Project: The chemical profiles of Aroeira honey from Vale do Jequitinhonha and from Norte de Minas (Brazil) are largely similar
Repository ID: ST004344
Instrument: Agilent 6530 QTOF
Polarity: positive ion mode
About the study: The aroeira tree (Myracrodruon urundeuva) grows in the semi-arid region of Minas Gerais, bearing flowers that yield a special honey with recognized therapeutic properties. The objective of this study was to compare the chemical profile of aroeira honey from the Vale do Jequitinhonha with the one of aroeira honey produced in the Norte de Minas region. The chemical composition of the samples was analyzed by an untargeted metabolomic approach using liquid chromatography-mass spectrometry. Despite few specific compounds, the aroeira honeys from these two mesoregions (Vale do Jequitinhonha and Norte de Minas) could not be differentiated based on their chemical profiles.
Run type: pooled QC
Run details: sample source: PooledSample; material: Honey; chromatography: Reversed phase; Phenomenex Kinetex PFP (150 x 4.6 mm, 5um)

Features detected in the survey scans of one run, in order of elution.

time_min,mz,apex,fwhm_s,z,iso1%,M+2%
10.34,162.111,1.0e3,7,-,-,-
10.35,425.161,1.7e3,8,-,-,-
10.35,111.090,1.5e3,27,-,-,-
10.35,304.189,1.2e3,5,-,-,-
10.36,367.129,3.6e3,4,1,26,-
10.36,111.044,2.6e3,4,-,-,-
10.36,137.059,2.3e3,9,-,-,-
10.36,359.229,1.5e3,3,-,-,-
10.37,241.105,1.9e3,4,-,-,-
10.37,196.094,1.4e3,6,-,-,-
10.38,284.108,1.5e3,3,-,-,-
10.39,137.096,1.6e3,12,-,-,-
10.39,395.161,1.2e3,4,-,-,-
10.39,265.101,1.1e3,9,-,-,-
10.40,144.079,1.0e3,7,-,-,-
10.41,353.117,1.8e3,4,-,-,-
10.41,363.109,1.6e3,4,-,-,-
10.41,460.161,1.3e3,4,-,-,-
10.41,166.086,1.3e3,7,-,-,-
10.42,123.080,4.3e3,5,-,-,-
10.42,266.117,1.6e3,5,-,-,-
10.42,110.071,1.2e3,21,-,-,-
10.42,149.095,4.7e3,6,-,-,-
10.42,207.100,2.3e3,6,-,-,-
10.42,121.028,2.1e3,6,-,-,-
10.42,149.057,1.8e3,4,-,-,-
10.42,287.108,1.4e3,5,-,-,-
10.42,321.094,1.3e3,7,-,-,-
10.42,245.080,1.1e3,8,-,-,-
10.43,284.222,4.7e3,5,1,32,-
10.43,351.171,3.8e3,5,-,-,-
10.43,232.132,3.1e3,5,-,-,-
10.43,207.098,2.4e3,4,-,-,-
10.43,147.116,2.1e3,7,-,-,-
10.43,520.334,1.9e3,4,-,-,-
10.43,185.070,1.3e3,3,-,-,-
10.43,252.157,1.1e3,4,-,-,-
10.43,497.192,1.0e3,5,-,-,-
10.44,189.127,3.5e3,8,1,21,-
10.44,133.098,1.3e3,6,-,-,-
10.44,391.282,1.2e3,7,-,-,-
10.44,265.021,1.2e3,8,-,-,-
10.44,163.114,1.1e3,6,-,-,-
10.44,503.307,1.1e3,4,-,-,-
10.45,333.151,2.5e3,7,-,-,-
10.45,219.060,1.8e3,7,-,-,-
10.45,249.108,1.2e3,11,-,-,-
10.45,235.027,1.2e3,8,-,-,-
10.45,313.169,1.1e3,5,-,-,-
10.45,139.074,1.1e3,12,-,-,-
10.46,371.155,2.6e3,4,-,-,-
10.46,200.060,1.9e3,13,-,-,-
10.46,225.148,1.6e3,4,-,-,-
10.46,317.116,1.4e3,5,-,-,-
10.46,211.004,1.1e3,5,-,-,-
10.46,145.100,1.1e3,5,-,-,-
10.46,407.225,1.0e3,6,-,-,-
10.47,263.126,2.6e3,5,-,-,-
10.47,229.015,2.0e3,6,-,-,-
10.47,373.148,1.5e3,6,-,-,-
10.47,393.106,1.5e3,6,-,-,-
10.47,221.118,1.1e3,8,-,-,-
10.48,293.098,2.2e3,4,-,-,-
10.48,197.068,1.9e3,5,-,-,-
10.48,138.090,1.8e3,8,-,-,-
10.48,211.006,1.5e3,6,-,-,-
10.48,328.143,1.5e3,5,-,-,-
10.48,195.032,2.5e3,8,-,-,-
10.48,312.166,2.1e3,6,-,-,-
10.48,273.099,1.8e3,7,-,-,-
10.48,343.172,1.8e3,6,-,-,-
10.48,291.113,1.2e3,5,-,-,-
10.49,393.112,1.8e3,3,-,-,-
10.49,287.111,1.7e3,14,-,-,-
10.49,539.263,1.2e3,4,-,-,-
10.49,273.183,1.1e3,9,-,-,-
10.49,139.006,1.1e3,14,-,-,-
10.50,214.047,1.2e3,6,-,-,-
10.51,374.195,1.7e3,5,-,-,-
10.51,184.088,1.4e3,5,-,-,-
10.52,209.153,2.2e3,4,-,-,-
10.53,355.129,2.4e3,4,1,31,-
10.53,393.294,1.4e3,5,-,-,-
10.53,149.114,1.3e3,9,-,-,-
10.53,365.109,1.2e3,8,-,-,-
10.53,249.146,1.6e3,6,-,-,-
10.54,315.157,2.0e3,8,-,-,-
10.54,131.086,1.5e3,6,-,-,-
10.54,125.095,1.4e3,8,-,-,-
10.54,167.037,1.2e3,9,-,-,-
10.54,104.107,1.1e3,18,-,-,-
10.54,112.991,1.0e3,7,-,-,-
10.55,197.048,3.5e3,6,-,-,-
10.55,199.063,2.0e3,5,-,-,-
10.55,487.213,1.6e3,5,-,-,-
10.55,167.059,1.1e3,5,-,-,-
10.55,251.059,1.1e3,4,-,-,-
10.56,317.156,4.5e3,7,1,24,-
10.56,311.103,3.0e3,5,-,-,-
10.56,241.140,1.6e3,5,-,-,-
10.56,323.139,1.4e3,5,-,-,-
10.56,215.124,1.4e3,11,-,-,-
10.56,150.125,1.1e3,8,-,-,-
10.57,391.281,1.3e3,3,-,-,-
10.57,388.129,1.3e3,12,-,-,-
10.57,223.127,1.2e3,3,-,-,-
10.58,155.069,3.5e3,5,-,-,-
10.58,427.151,1.4e3,9,-,-,-
10.58,132.079,1.2e3,4,-,-,-
10.58,244.941,1.9e3,63,-,-,-
10.58,303.176,1.6e3,15,-,-,-
10.58,111.088,1.1e3,6,-,-,-
10.59,477.202,4.0e3,6,1,34,-
10.59,111.044,3.1e3,5,-,-,-
10.60,281.092,1.9e3,5,-,-,-
10.60,401.159,1.9e3,3,-,-,-
10.60,194.081,1.2e3,8,-,-,-
10.62,339.133,4.8e3,4,-,-,-
10.62,263.124,1.7e3,8,-,-,-
10.62,133.100,1.5e3,10,-,-,-
10.63,109.065,4.0e3,11,-,-,-
10.63,109.028,2.3e3,5,-,-,-
10.63,363.124,1.6e3,5,-,-,-
10.63,414.270,1.5e3,41,-,-,-
10.63,265.024,1.3e3,14,-,-,-
10.64,251.124,4.2e3,5,1,20,-
10.64,355.103,3.3e3,4,-,-,-
10.64,186.043,2.4e3,3,-,-,-
10.64,189.051,2.2e3,5,-,-,-
10.64,495.184,1.6e3,5,-,-,-
10.64,460.275,1.6e3,4,-,-,-
10.64,340.164,1.2e3,5,-,-,-
10.64,256.967,1.2e3,4,-,-,-
10.64,240.992,1.1e3,3,-,-,-
10.64,240.942,2.8e3,234,-,-,-
10.64,167.068,2.4e3,4,-,-,-
10.64,254.081,2.3e3,5,-,-,-
10.64,235.044,2.1e3,4,-,-,-
10.64,315.154,1.8e3,9,-,-,-
10.64,177.022,1.7e3,3,-,-,-
10.64,417.085,1.3e3,4,-,-,-
10.64,302.993,1.2e3,4,-,-,-
10.64,150.092,1.1e3,5,-,-,-
10.65,517.224,2.7e3,5,1,29,-
10.65,150.126,1.5e3,32,-,-,-
10.65,150.089,1.5e3,4,-,-,-
10.65,373.176,1.1e3,7,-,-,-
10.66,179.142,2.9e3,38,-,-,-
10.66,297.238,1.9e3,7,-,-,-
10.66,371.127,1.9e3,4,-,-,-
10.66,169.122,1.6e3,5,-,-,-
10.66,280.098,1.4e3,3,-,-,-
10.66,107.049,1.3e3,10,-,-,-
10.66,349.182,1.1e3,9,-,-,-
10.66,377.183,1.0e3,3,-,-,-
10.67,335.098,1.8e3,5,-,-,-
10.67,401.111,1.5e3,8,-,-,-
10.67,327.147,1.5e3,6,-,-,-
10.67,475.325,1.3e3,3,-,-,-
10.68,151.111,1.9e3,4,-,-,-
10.68,210.123,1.7e3,16,-,-,-
10.68,120.953,1.1e3,37,-,-,-
10.69,345.153,2.8e3,8,-,-,-
10.69,133.925,1.5e3,4,-,-,-
10.69,105.033,1.4e3,16,-,-,-
10.69,349.098,3.1e3,10,-,-,-
10.69,165.091,1.6e3,6,-,-,-
10.69,365.104,1.2e3,5,-,-,-
10.69,279.119,1.0e3,4,-,-,-
10.70,243.122,1.7e3,3,-,-,-
10.70,348.085,1.1e3,13,-,-,-
10.71,281.033,3.6e3,4,-,-,-
10.71,383.123,3.2e3,3,-,-,-
10.71,220.095,2.6e3,5,-,-,-
10.71,161.060,2.5e3,6,-,-,-
10.71,135.079,2.3e3,5,-,-,-
10.71,263.088,2.0e3,5,-,-,-
10.71,547.199,1.8e3,13,-,-,-
10.71,118.041,1.5e3,4,-,-,-
10.71,324.135,1.2e3,5,-,-,-
10.71,391.285,1.2e3,8,-,-,-
10.71,353.157,1.2e3,3,-,-,-
10.71,309.124,1.2e3,10,-,-,-
10.71,547.331,1.1e3,5,-,-,-
10.71,242.048,1.1e3,4,-,-,-
10.72,151.075,3.0e3,5,-,-,-
10.72,265.055,3.0e3,4,-,-,-
10.72,123.079,2.7e3,6,-,-,-
10.72,119.048,2.5e3,5,-,-,-
10.72,333.004,1.8e3,5,-,-,-
10.72,453.084,1.7e3,3,-,-,-
10.72,281.095,1.3e3,8,-,-,-
10.72,174.090,1.3e3,6,-,-,-
10.72,564.358,1.3e3,4,-,-,-
10.72,251.002,1.3e3,3,-,-,-
10.73,223.005,4.6e3,4,1,15,-
10.73,369.149,3.5e3,5,-,-,-
10.73,134.071,2.2e3,4,-,-,-
10.73,109.011,1.6e3,3,-,-,-
10.73,350.108,1.6e3,2,-,-,-
10.73,107.048,1.4e3,4,-,-,-
10.73,108.056,1.3e3,4,-,-,-
10.73,313.175,1.2e3,8,-,-,-
10.73,273.180,1.1e3,7,-,-,-
10.73,627.175,1.0e3,3,-,-,-
10.74,219.060,3.3e3,5,-,-,-
10.74,105.069,2.8e3,12,-,-,-
10.74,179.069,2.5e3,5,-,-,-
10.74,165.054,2.5e3,15,-,-,-
10.74,103.053,1.4e3,6,-,-,-
10.74,387.154,1.4e3,7,-,-,-
10.74,190.048,1.2e3,3,-,-,-
10.74,110.068,1.2e3,26,-,-,-
10.74,303.174,1.0e3,5,-,-,-
10.75,409.132,1.1e3,7,-,-,-
10.75,324.139,1.3e3,7,-,-,-
10.76,315.133,3.7e3,6,-,-,-
10.76,189.063,2.2e3,5,-,-,-
10.76,287.111,1.1e3,5,-,-,-
10.76,170.994,1.1e3,15,-,-,-
10.77,363.130,3.3e3,5,-,-,-
10.77,158.059,3.2e3,5,-,-,-
10.77,120.044,1.2e3,3,-,-,-
10.77,305.154,1.2e3,5,-,-,-
10.77,214.018,1.2e3,4,-,-,-
10.77,348.121,1.1e3,10,-,-,-
10.77,260.022,1.1e3,3,-,-,-
10.78,118.064,3.4e3,5,-,-,-
10.78,120.080,2.4e3,20,-,-,-
10.78,289.122,1.1e3,5,-,-,-
10.78,134.892,1.1e3,14,-,-,-
10.79,176.070,2.3e3,6,-,-,-
10.79,373.182,2.3e3,6,1,32,-
10.79,179.105,1.4e3,7,-,-,-
10.79,441.802,1.3e3,47,1,42,-
10.79,247.092,1.3e3,6,-,-,-
10.79,280.096,1.3e3,4,-,-,-
10.79,349.179,1.0e3,9,-,-,-
10.80,346.126,1.5e3,7,-,-,-
10.80,223.092,1.3e3,12,-,-,-
10.80,261.121,1.9e3,19,-,-,-
10.81,353.151,1.5e3,6,-,-,-
10.81,339.137,1.2e3,7,-,-,-
10.82,333.154,2.6e3,3,1,35,-
10.82,109.071,1.9e3,5,-,-,-
10.82,187.107,1.2e3,4,-,-,-
10.83,150.090,3.5e3,5,-,-,-
10.83,137.095,2.5e3,14,-,-,-
10.83,335.103,2.3e3,3,-,-,-
10.83,303.143,1.1e3,5,-,-,-
10.84,149.056,2.2e3,5,-,-,-
10.84,177.127,2.2e3,5,-,-,-
10.84,401.112,1.6e3,9,-,-,-
10.84,195.136,1.4e3,4,-,-,-
10.84,425.167,1.1e3,6,-,-,-
10.84,353.155,1.1e3,7,-,-,-
10.84,120.906,1.1e3,3,-,-,-
10.85,163.111,2.7e3,5,-,-,-
10.85,139.074,2.1e3,5,-,-,-
10.85,245.078,1.5e3,18,-,-,-
10.85,265.024,1.2e3,6,-,-,-
10.85,167.033,1.2e3,4,-,-,-
10.85,135.116,2.8e3,5,-,-,-
10.85,111.081,2.8e3,5,-,-,-
10.85,271.115,2.6e3,6,-,-,-
10.85,165.090,2.4e3,7,-,-,-
10.85,145.074,2.0e3,14,-,-,-
10.85,277.098,1.8e3,7,-,-,-
10.85,331.142,1.2e3,5,-,-,-
10.85,291.109,1.0e3,4,-,-,-
10.86,181.121,1.3e3,4,-,-,-
10.86,278.080,1.2e3,5,-,-,-
10.86,159.114,1.1e3,6,-,-,-
10.87,261.124,1.6e3,5,-,-,-
10.87,400.216,1.4e3,4,-,-,-
10.89,265.105,1.7e3,5,-,-,-
10.89,217.044,1.3e3,5,-,-,-
10.89,200.056,1.3e3,4,-,-,-
10.89,127.038,1.2e3,14,-,-,-
10.89,297.131,1.1e3,5,-,-,-
10.90,365.115,3.5e3,4,-,-,-
10.90,439.184,3.2e3,4,1,35,-
10.90,175.005,2.4e3,5,-,-,-
10.90,217.104,1.2e3,9,-,-,-
10.90,325.210,1.1e3,5,-,-,-
10.90,141.957,1.1e3,16,-,-,-
10.91,352.210,3.1e3,5,-,-,-
10.91,439.188,2.8e3,4,1,40,-
10.91,195.100,2.3e3,4,-,-,-
10.91,121.099,1.7e3,8,-,-,-
10.91,275.138,1.5e3,4,-,-,-
10.91,127.072,1.3e3,19,-,-,-
10.91,341.152,1.1e3,12,-,-,-
10.91,427.099,2.8e3,17,-,-,-
10.91,137.056,1.6e3,3,-,-,-
10.91,273.186,1.2e3,4,-,-,-
10.91,361.149,1.1e3,10,-,-,-
10.91,273.093,1.1e3,3,-,-,-
10.92,253.103,2.0e3,6,-,-,-
10.92,167.105,1.9e3,3,-,-,-
10.92,241.102,1.7e3,3,-,-,-
10.92,547.201,1.4e3,7,-,-,-
10.92,504.299,1.4e3,4,-,-,-
10.92,357.189,1.4e3,5,-,-,-
10.92,391.282,1.2e3,25,-,-,-
10.92,409.087,1.1e3,11,-,-,-
10.93,114.090,1.2e3,26,-,-,-
10.93,131.084,1.2e3,5,-,-,-
10.93,407.127,1.2e3,9,-,-,-
10.93,399.143,1.2e3,13,-,-,-
10.93,321.127,1.1e3,12,-,-,-
10.93,109.075,1.1e3,5,-,-,-
10.93,251.057,1.0e3,4,-,-,-
10.94,372.216,1.9e3,10,-,-,-
10.94,119.085,1.6e3,25,-,-,-
10.94,161.060,1.5e3,5,-,-,-
10.94,382.148,1.1e3,11,-,-,-
10.95,613.340,4.7e3,4,1,34,-
10.95,347.203,2.9e3,14,-,-,-
10.95,327.142,2.4e3,6,-,-,-
10.95,318.163,2.3e3,6,-,-,-
10.95,345.149,1.6e3,5,-,-,-
10.95,317.114,1.2e3,7,-,-,-
10.96,112.990,1.5e3,4,-,-,-
10.96,281.064,1.4e3,6,-,-,-
10.96,326.143,1.2e3,8,-,-,-
10.96,284.126,4.3e3,4,-,-,-
10.96,238.121,3.3e3,5,-,-,-
10.96,285.124,2.4e3,32,-,-,-
10.96,369.149,2.1e3,7,-,-,-
10.96,293.128,1.9e3,5,-,-,-
10.96,309.129,1.8e3,11,-,-,-
10.96,203.105,1.8e3,4,-,-,-
10.96,193.048,1.8e3,6,-,-,-
10.96,239.125,1.7e3,5,-,-,-
10.96,283.113,1.5e3,8,-,-,-
10.96,341.097,1.1e3,7,-,-,-
10.96,265.025,1.1e3,8,-,-,-
10.96,305.066,1.0e3,10,-,-,-
10.97,123.097,4.3e3,88,-,-,-
10.97,325.101,2.9e3,6,-,-,-
10.97,245.116,2.1e3,6,-,-,-
10.97,360.177,1.6e3,4,-,-,-
10.97,409.091,1.4e3,11,-,-,-
10.97,369.061,1.4e3,15,-,-,-
10.97,326.149,1.3e3,5,-,-,-
10.98,279.113,2.0e3,7,-,-,-
10.98,360.112,1.6e3,4,-,-,-
10.98,376.083,1.5e3,4,-,-,-
10.98,116.975,1.4e3,28,-,-,-
10.98,389.148,1.4e3,5,-,-,-
10.98,344.134,1.4e3,6,-,-,-
10.98,161.095,1.3e3,8,-,-,-
10.99,325.103,3.2e3,5,-,-,-
10.99,121.064,2.9e3,4,-,-,-
10.99,365.101,2.1e3,5,-,-,-
10.99,205.085,1.6e3,6,-,-,-
10.99,363.114,1.4e3,5,-,-,-
10.99,371.035,1.4e3,4,-,-,-
10.99,295.191,1.2e3,2,-,-,-
11.00,256.106,1.7e3,4,-,-,-
11.00,239.086,1.3e3,11,-,-,-
11.00,373.184,1.3e3,9,-,-,-
11.00,223.063,1.2e3,17,-,-,-
11.00,234.149,1.2e3,8,-,-,-
11.01,317.154,2.4e3,9,-,-,-
11.01,217.047,1.5e3,15,-,-,-
11.01,475.324,1.5e3,4,-,-,-
11.01,295.148,1.4e3,4,-,-,-
11.01,261.129,1.2e3,11,-,-,-
11.01,130.065,1.1e3,8,-,-,-
11.02,321.129,4.6e3,5,-,-,-
11.02,187.086,2.5e3,4,-,-,-
11.02,144.043,1.8e3,10,-,-,-
11.02,149.095,1.5e3,17,-,-,-
11.02,189.126,1.4e3,7,-,-,-
11.02,453.345,1.4e3,4,-,-,-
11.02,111.090,1.1e3,8,-,-,-
11.02,313.174,1.1e3,16,-,-,-
11.02,289.126,1.1e3,17,-,-,-
11.02,333.152,3.1e3,5,-,-,-
11.02,144.099,1.2e3,8,-,-,-
11.03,203.048,3.9e3,6,-,-,-
11.03,355.171,3.5e3,4,-,-,-
11.03,371.166,3.4e3,11,-,-,-
11.03,139.111,3.1e3,4,-,-,-
11.03,121.028,2.5e3,54,-,-,-
11.03,348.085,1.5e3,9,-,-,-
11.03,167.107,1.4e3,4,-,-,-
11.04,408.155,1.4e3,3,-,-,-
11.04,147.115,1.3e3,4,-,-,-
11.04,207.135,1.1e3,5,-,-,-
11.05,209.110,2.6e3,7,-,-,-
11.05,471.178,1.2e3,14,-,-,-
11.05,348.090,1.1e3,4,-,-,-
11.05,110.070,1.1e3,3,-,-,-
11.05,120.954,1.1e3,17,-,-,-
11.05,213.042,1.0e3,12,-,-,-
11.05,280.094,1.0e3,3,-,-,-
11.06,147.079,2.0e3,8,-,-,-
